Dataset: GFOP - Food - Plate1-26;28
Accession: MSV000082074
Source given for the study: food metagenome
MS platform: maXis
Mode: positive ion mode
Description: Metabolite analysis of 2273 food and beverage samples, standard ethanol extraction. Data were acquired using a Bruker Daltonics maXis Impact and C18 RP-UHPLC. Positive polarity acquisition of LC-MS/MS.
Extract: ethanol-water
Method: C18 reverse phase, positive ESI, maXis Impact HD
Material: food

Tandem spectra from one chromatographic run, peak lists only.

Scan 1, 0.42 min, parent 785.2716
strong (>30%): 195.064 213.074
medium (5-30%): 151.073 177.052 196.067 214.078
weak (<5%): 151.038 193.048

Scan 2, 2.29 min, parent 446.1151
strong (>30%): 85.028 127.037 145.048 201.006 219.016 323.044 341.053
medium (5-30%): 97.027 98.973 143.000 160.991 170.995 179.000 182.995 197.010 221.011 237.027 239.023 257.012 275.020 324.047 342.059

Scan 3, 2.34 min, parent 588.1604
strong (>30%): 307.078
medium (5-30%): 145.048 185.041 308.081 323.043 341.053 445.081
weak (<5%): 145.025

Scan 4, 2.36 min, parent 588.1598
strong (>30%): 185.041 307.078
medium (5-30%): 145.025 308.082 323.043 341.054 445.080
weak (<5%): 145.048

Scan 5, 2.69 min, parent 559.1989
strong (>30%): 397.146 559.199
medium (5-30%): 396.138 398.149
weak (<5%): 381.114 413.113

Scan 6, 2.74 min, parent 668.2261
strong (>30%): 398.116 452.143
medium (5-30%): 91.053 191.039 263.057 317.089 321.047 323.082 344.087 351.070 363.059 371.113 377.111 453.145 455.150 471.115 489.130 603.161 604.169 622.029 623.037
weak (<5%): 145.048

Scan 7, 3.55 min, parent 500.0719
strong (>30%): 319.044 375.002 393.011 411.022
medium (5-30%): 185.040 320.048 340.017 341.026 356.991 376.002 394.013 412.028 435.024
weak (<5%): 357.997 395.016 417.022 419.048

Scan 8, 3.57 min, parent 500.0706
strong (>30%): 319.043 375.001 393.012 411.022
medium (5-30%): 137.131 185.041 320.048 340.017 341.027 356.990 376.004 394.015 412.029 435.024
weak (<5%): 127.040 145.048 357.997 369.055 395.021 416.026 417.008 419.045

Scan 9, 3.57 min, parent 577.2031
strong (>30%): 147.044 188.069 205.096 413.089
medium (5-30%): 119.048 130.063 135.045 159.090 165.053 175.039 189.073 193.047 206.098 301.071 313.070 333.122 351.134 361.116 369.147 379.131 397.139 414.087

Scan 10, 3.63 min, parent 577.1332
strong (>30%): 177.053 188.069 195.064 205.096 287.055
medium (5-30%): 107.049 121.063 133.063 149.057 151.037 151.073 159.090 165.053 167.070 196.066 206.099 288.058 299.054 353.146 381.145 399.157 425.087

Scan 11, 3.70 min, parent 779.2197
strong (>30%): 327.085
medium (5-30%): 328.088 489.139 779.217
weak (<5%): 301.070 329.091 617.167

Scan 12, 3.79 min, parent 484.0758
strong (>30%): 303.048 324.023 340.995 359.007 377.017 395.027
medium (5-30%): 185.041 304.053 319.045 325.029 360.009 378.023 396.029 403.047
weak (<5%): 97.027 341.999 379.023 401.011 419.034

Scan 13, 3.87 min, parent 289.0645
strong (>30%): 119.048 147.043
medium (5-30%): 91.054 98.975 148.045 151.004 163.006 181.016 199.027 201.005 219.016 237.028 251.021 269.032 287.043
weak (<5%): 110.975 132.995 179.001 180.979 189.020 207.029

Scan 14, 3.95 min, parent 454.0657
strong (>30%): 303.049 325.030 340.994 359.007 377.017 395.028
medium (5-30%): 289.057 304.049 324.023 341.996 360.013 378.022 396.032
weak (<5%): 73.028 155.031

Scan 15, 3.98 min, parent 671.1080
strong (>30%): 303.048 377.017 661.048
medium (5-30%): 133.048 304.051 340.998 341.999 359.007 360.010 378.022 388.044 395.026 397.049 454.063 643.040 644.046 662.052 663.054
weak (<5%): 305.051 443.027 473.036 645.036

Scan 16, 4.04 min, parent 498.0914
strong (>30%): 185.043 338.037 339.044 391.032 421.044
medium (5-30%): 303.045 304.056 317.065 340.997 347.071 355.012 373.024 377.019 385.023 395.023 403.037 409.047 422.044 439.053

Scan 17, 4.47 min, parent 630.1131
strong (>30%): 147.042 303.048 331.080
medium (5-30%): 148.047 304.050 324.025 325.031 332.083 359.008 377.017 395.026
weak (<5%): 305.059 340.998 483.049 505.044

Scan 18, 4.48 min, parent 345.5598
strong (>30%): 119.049 147.042 340.996
medium (5-30%): 148.046 303.050
weak (<5%): 91.053

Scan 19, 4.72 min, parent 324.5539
strong (>30%): 105.033 303.048
medium (5-30%): 160.988 179.000 183.011 188.005 197.012 215.021 229.049 273.039 304.051 305.058
weak (<5%): 137.022 164.985 165.018 174.004 198.016 274.042

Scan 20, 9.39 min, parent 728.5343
strong (>30%): 601.520 602.521
medium (5-30%): 95.085 109.099 123.116 148.994 183.040 184.073 263.243 339.287 599.497 603.526
weak (<5%): 97.101 163.146 201.054 265.254 337.268 577.505 600.505 725.501

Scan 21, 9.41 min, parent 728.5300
strong (>30%): 601.519 602.521
medium (5-30%): 95.084 148.994 183.040 184.075 263.234 339.291 599.512 600.505 603.523
weak (<5%): 121.104 123.113 127.015 135.115 149.132 151.151 155.007 265.250 337.271 577.512 725.509

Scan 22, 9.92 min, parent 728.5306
strong (>30%): 601.520 602.524
medium (5-30%): 123.116 183.041 263.235 265.251 337.273 339.289 599.497 603.521
weak (<5%): 83.086 95.087 121.100 148.993 149.132 155.008 600.507 725.524

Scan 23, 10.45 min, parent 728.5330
strong (>30%): 601.520 602.522
medium (5-30%): 109.101 137.131 148.993 183.041 265.249 337.277 339.285 599.501 600.509 603.528
weak (<5%): 95.086 121.100 725.497

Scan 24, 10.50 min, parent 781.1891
strong (>30%): 184.072 781.189
medium (5-30%): 146.979 357.067 577.516 599.501 723.499
weak (<5%): 223.066 283.048 285.014 299.057 355.075 356.071 597.491 600.493 724.493

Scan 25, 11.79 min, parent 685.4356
strong (>30%): 685.436
weak (<5%): 226.949

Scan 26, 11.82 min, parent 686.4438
strong (>30%): 686.449
medium (5-30%): 216.922
weak (<5%): 158.961 670.780 671.110 671.424 683.445

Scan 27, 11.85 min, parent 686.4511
strong (>30%): 686.448
medium (5-30%): 216.921
weak (<5%): 135.001 158.962 226.950 615.582 670.784
